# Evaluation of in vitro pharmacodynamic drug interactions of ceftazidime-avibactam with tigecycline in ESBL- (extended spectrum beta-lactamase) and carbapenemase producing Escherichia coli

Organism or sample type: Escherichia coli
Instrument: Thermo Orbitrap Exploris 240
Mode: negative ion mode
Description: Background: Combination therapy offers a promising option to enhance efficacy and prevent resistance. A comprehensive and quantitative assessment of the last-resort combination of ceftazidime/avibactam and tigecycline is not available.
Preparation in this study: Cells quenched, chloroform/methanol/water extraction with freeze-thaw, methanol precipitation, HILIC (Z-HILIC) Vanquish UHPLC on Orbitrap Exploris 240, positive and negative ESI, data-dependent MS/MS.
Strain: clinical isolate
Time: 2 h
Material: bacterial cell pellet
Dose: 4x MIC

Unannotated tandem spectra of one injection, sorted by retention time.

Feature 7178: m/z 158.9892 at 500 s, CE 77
strong (>30%): 59.0139
weak (<5%): 40.9358 66.0505 116.9294

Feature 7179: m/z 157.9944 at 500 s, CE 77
strong (>30%): 59.0140 60.0173
medium (5-30%): 57.9758 142.0678

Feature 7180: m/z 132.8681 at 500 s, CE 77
strong (>30%): 132.8681
weak (<5%): 43.4617 59.0139 68.1117 113.1797 113.4865

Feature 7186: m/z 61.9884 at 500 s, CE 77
strong (>30%): 61.9885
medium (5-30%): 45.9935

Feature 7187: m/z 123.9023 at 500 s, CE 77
strong (>30%): 123.9023
weak (<5%): 49.5472 51.5025 52.2650 52.8180 94.0303 98.9342

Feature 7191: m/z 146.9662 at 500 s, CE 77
strong (>30%): 61.9885
medium (5-30%): 45.9936
weak (<5%): 48.0215 58.0374 74.9727 80.9876 92.9246 109.0489

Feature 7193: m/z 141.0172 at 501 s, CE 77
strong (>30%): 59.0140

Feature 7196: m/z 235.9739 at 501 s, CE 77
strong (>30%): 59.0140
medium (5-30%): 73.7020 75.7019 85.6099 105.9413 130.4968

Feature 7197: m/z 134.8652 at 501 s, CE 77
strong (>30%): 134.8657
weak (<5%): 123.9281 130.8952

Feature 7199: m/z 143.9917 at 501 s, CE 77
strong (>30%): 61.9884
medium (5-30%): 61.6581

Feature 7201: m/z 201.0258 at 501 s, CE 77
strong (>30%): 59.0140
medium (5-30%): 157.0365 201.0257

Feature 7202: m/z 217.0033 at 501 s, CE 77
strong (>30%): 59.0139
medium (5-30%): 174.9927 217.0031
weak (<5%): 137.0560

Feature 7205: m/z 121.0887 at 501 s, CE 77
strong (>30%): 121.0888
medium (5-30%): 61.1488 63.0848 78.6699

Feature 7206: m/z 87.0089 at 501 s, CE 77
strong (>30%): 40.0018

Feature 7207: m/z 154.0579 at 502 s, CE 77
strong (>30%): 47.9995
medium (5-30%): 56.2722 104.0693 114.3399 135.7064 147.5545

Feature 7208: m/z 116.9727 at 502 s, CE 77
strong (>30%): 73.0297
medium (5-30%): 71.0505 85.9613 105.9189

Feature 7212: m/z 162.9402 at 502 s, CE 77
strong (>30%): 61.9885
weak (<5%): 87.0524 91.9410 108.0757

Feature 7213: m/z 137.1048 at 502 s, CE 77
strong (>30%): 137.1049
medium (5-30%): 51.4671 86.2904 113.5191 119.5562
weak (<5%): 52.7400

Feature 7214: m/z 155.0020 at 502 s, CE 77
strong (>30%): 47.4716 87.4269

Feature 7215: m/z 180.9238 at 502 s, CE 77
strong (>30%): 83.0254
medium (5-30%): 44.8874 47.2072 79.7905 100.3077

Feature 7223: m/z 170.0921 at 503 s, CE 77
strong (>30%): 72.0094 153.0659 170.0928
medium (5-30%): 47.0193

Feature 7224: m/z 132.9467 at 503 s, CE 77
strong (>30%): 59.0138 69.3082 95.1857 98.7729

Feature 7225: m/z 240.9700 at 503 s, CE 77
strong (>30%): 59.0140
medium (5-30%): 56.9325 61.4477 62.1599 83.4217 158.4619 198.3410

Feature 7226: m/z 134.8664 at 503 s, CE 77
strong (>30%): 134.8656
weak (<5%): 40.3937 45.1177 54.1176 54.6287 92.0250 123.5593

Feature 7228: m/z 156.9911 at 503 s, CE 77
strong (>30%): 59.0139

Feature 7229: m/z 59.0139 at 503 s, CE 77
strong (>30%): 42.0424 59.0139

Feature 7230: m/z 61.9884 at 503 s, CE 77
strong (>30%): 61.9885
medium (5-30%): 45.9935

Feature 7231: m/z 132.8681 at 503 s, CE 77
strong (>30%): 132.8682
weak (<5%): 51.8481 60.5437 71.9469 73.1746 81.2992

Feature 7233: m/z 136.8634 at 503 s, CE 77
strong (>30%): 136.8629
medium (5-30%): 41.0047 93.0349

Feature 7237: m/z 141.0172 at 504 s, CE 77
strong (>30%): 59.0140
